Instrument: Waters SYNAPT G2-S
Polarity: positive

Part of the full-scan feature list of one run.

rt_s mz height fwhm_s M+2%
257 201.127 3.6e3 25 -
257 143.086 3.3e3 20 -
257 159.117 3.3e3 15 -
257 205.123 3.1e3 37 -
257 187.112 3.1e3 20 -
257 132.081 2.7e3 33 -
257 159.029 2.6e3 33 -
257 131.086 2.6e3 15 -
257 128.063 2.6e3 20 -
257 189.128 2.2e3 40 -
257 183.117 1.9e3 25 -
257 207.138 1.9e3 29 -
257 235.096 1.7e3 29 -
257 157.102 1.6e3 33 -
257 145.063 1.5e3 25 -
257 141.071 1.3e3 40 -
257 185.133 8.5e2 28 -
257 155.087 8.3e2 28 -
257 263.165 4.9e2 45 -
262 195.138 3.9e3 29 -
262 460.102 3.3e3 13 -
262 177.128 2.5e3 25 -
262 463.114 1.5e3 20 -
266 233.153 2.4e3 20 -
266 229.087 2.1e3 12 -
271 450.176 3.9e3 25 -
271 545.183 3.7e3 17 -
271 281.078 3.6e3 20 -
271 172.976 3.5e3 29 -
271 387.162 3.2e3 20 -
271 175.112 2.7e3 25 -
271 301.161 2.5e3 28 -
271 356.243 2.3e3 25 -
271 211.132 2.3e3 17 -
271 311.089 1.4e3 28 -
271 217.122 1.4e3 37 -
271 415.144 1.1e3 21 -
271 154.967 8.2e2 62 -
271 488.248 7.3e2 20 -
271 152.986 4.9e2 64 -
274 239.140 3.6e3 17 -
274 294.141 3.3e3 25 -
274 292.076 3.2e3 25 -
274 191.143 2.4e3 36 -
274 289.105 2.2e3 32 -
274 266.061 1.5e3 37 -
274 227.126 1.3e3 29 -
274 427.231 4.4e2 20 -
274 209.153 4.2e2 23 -
279 379.099 1.6e3 41 -
279 247.098 1.4e3 33 -
279 158.962 1.1e3 165 -
279 125.987 7.7e2 85 -
279 187.127 6.0e2 68 -
282 291.121 3.8e3 17 -
282 453.166 3.5e3 17 -
282 273.110 2.0e3 48 -
282 147.081 1.5e3 15 -
282 201.956 1.1e3 194 -
282 433.147 9.9e2 12 -
282 181.933 8.7e2 128 -
282 318.228 8.0e2 48 -
282 357.188 7.8e2 20 -
282 192.923 7.3e2 93 -
282 449.139 3.9e2 35 -
286 306.097 2.5e3 15 -
286 229.087 1.9e3 20 -
286 305.087 1.4e3 20 -
286 425.176 1.3e3 23 -
286 209.939 9.0e2 162 -
286 145.104 5.6e2 41 -
286 290.858 4.0e2 73 -
286 223.907 3.4e2 32 -
291 307.116 3.3e3 20 -
291 457.204 2.6e3 16 -
291 236.939 9.3e2 153 -
291 281.173 9.2e2 20 -
291 323.182 8.9e2 28 -
291 223.170 8.6e2 20 -
291 142.967 8.1e2 170 -
291 193.918 3.4e2 40 -
294 197.081 3.0e3 16 -
294 153.019 2.0e3 23 -
294 349.096 1.4e3 28 -
294 112.956 1.3e3 170 -
294 192.949 1.1e3 125 -
294 471.183 8.8e2 25 -
299 125.097 3.4e3 28 -
299 370.221 2.3e3 21 -
299 328.212 2.0e3 20 -
299 177.055 2.0e3 35 -
299 114.972 6.3e2 85 -
299 437.211 5.1e2 32 -
299 227.884 4.1e2 35 -
299 184.885 4.1e2 52 -
299 188.937 4.0e2 36 -
302 283.085 3.7e3 25 -
302 289.103 3.0e3 16 -
302 298.050 2.6e3 16 -
302 431.185 2.0e3 32 -
302 191.107 1.5e3 45 -
302 299.057 1.4e3 12 -
302 383.131 1.3e3 20 -
302 149.097 1.2e3 20 -
302 136.932 1.1e3 167 -
302 271.205 1.0e3 15 -
302 495.183 7.6e2 33 -
302 300.124 7.2e2 23 -
302 269.912 7.0e2 81 -
302 316.212 5.6e2 40 -
302 179.918 4.1e2 36 -
307 191.941 1.6e3 81 -
307 181.087 1.6e3 16 -
307 250.900 1.1e3 93 -
307 191.145 9.3e2 28 -
307 305.174 5.8e2 20 -
307 209.928 5.6e2 65 -
307 207.112 5.3e2 56 -
307 295.188 3.2e2 20 -
307 197.914 2.7e2 36 -
311 190.934 3.5e3 137 -
311 235.170 2.4e3 20 -
311 217.159 2.4e3 20 -
311 218.928 1.2e3 145 -
311 130.967 1.2e3 97 -
311 309.937 6.8e2 88 -
311 263.125 6.8e2 23 -
311 287.919 5.6e2 52 -
311 286.921 5.6e2 73 -
311 131.951 5.4e2 85 -
314 231.100 1.8e3 20 -
314 126.972 1.5e3 102 -
314 137.061 1.4e3 15 -
314 133.066 1.3e3 15 -
314 261.113 9.7e2 33 -
314 149.060 9.3e2 20 -
314 159.957 9.0e2 133 -
314 371.203 5.1e2 45 -
314 383.167 5.1e2 28 -
314 196.912 4.3e2 73 -
314 259.096 4.3e2 32 -
314 389.816 3.6e2 65 -
319 297.167 3.4e3 25 -
319 180.102 3.3e3 25 -
319 563.247 1.3e3 16 -
319 141.020 4.5e2 23 -
322 223.095 3.9e3 53 -
322 113.964 3.5e3 191 -
322 239.060 1.6e3 45 -
322 141.984 8.1e2 80 -
322 141.959 7.2e2 52 -
322 210.034 6.8e2 53 -
327 497.141 1.9e3 12 -
327 167.918 1.4e3 137 -
327 440.075 8.1e2 16 -
327 150.915 4.3e2 73 -
331 137.988 3.5e3 106 -
331 401.177 3.2e3 16 -
331 268.910 2.9e3 73 -
331 227.128 2.0e3 28 -
331 208.944 1.6e3 97 -
331 151.923 1.4e3 85 -
331 317.147 9.4e2 45 -
331 209.941 7.7e2 35 -
331 144.992 6.6e2 72 -
331 101.940 3.8e2 56 -
335 407.167 3.4e3 15 -
335 233.115 2.5e3 25 -
335 245.895 1.7e3 76 -
335 431.130 6.7e2 56 -
339 345.188 1.7e3 17 -
339 563.244 1.3e3 24 -
339 117.935 8.5e2 157 -
339 117.960 3.8e2 60 -
342 129.068 3.9e3 36 -
342 304.082 2.1e3 15 -
347 211.132 1.6e3 29 -
347 451.192 1.2e3 28 -
347 427.129 1.0e3 17 -
351 237.185 2.8e3 12 -
351 383.131 2.0e3 29 -
355 437.142 2.5e3 20 -
355 157.102 2.5e3 79 -
355 175.112 2.4e3 70 -
355 449.143 2.0e3 37 -
355 189.128 1.6e3 90 -
355 239.179 1.5e3 49 -
355 122.028 1.3e3 17 -
355 413.216 1.2e3 20 -
359 529.191 3.3e3 17 -
359 217.123 3.3e3 29 -
359 163.112 2.3e3 58 -
359 205.123 2.0e3 75 -
359 173.097 2.0e3 54 -
359 123.081 1.8e3 20 -
359 309.132 1.7e3 34 -
359 236.169 1.6e3 24 -
359 488.247 1.2e3 22 -
359 199.112 9.8e2 34 -
364 427.157 3.7e3 34 -
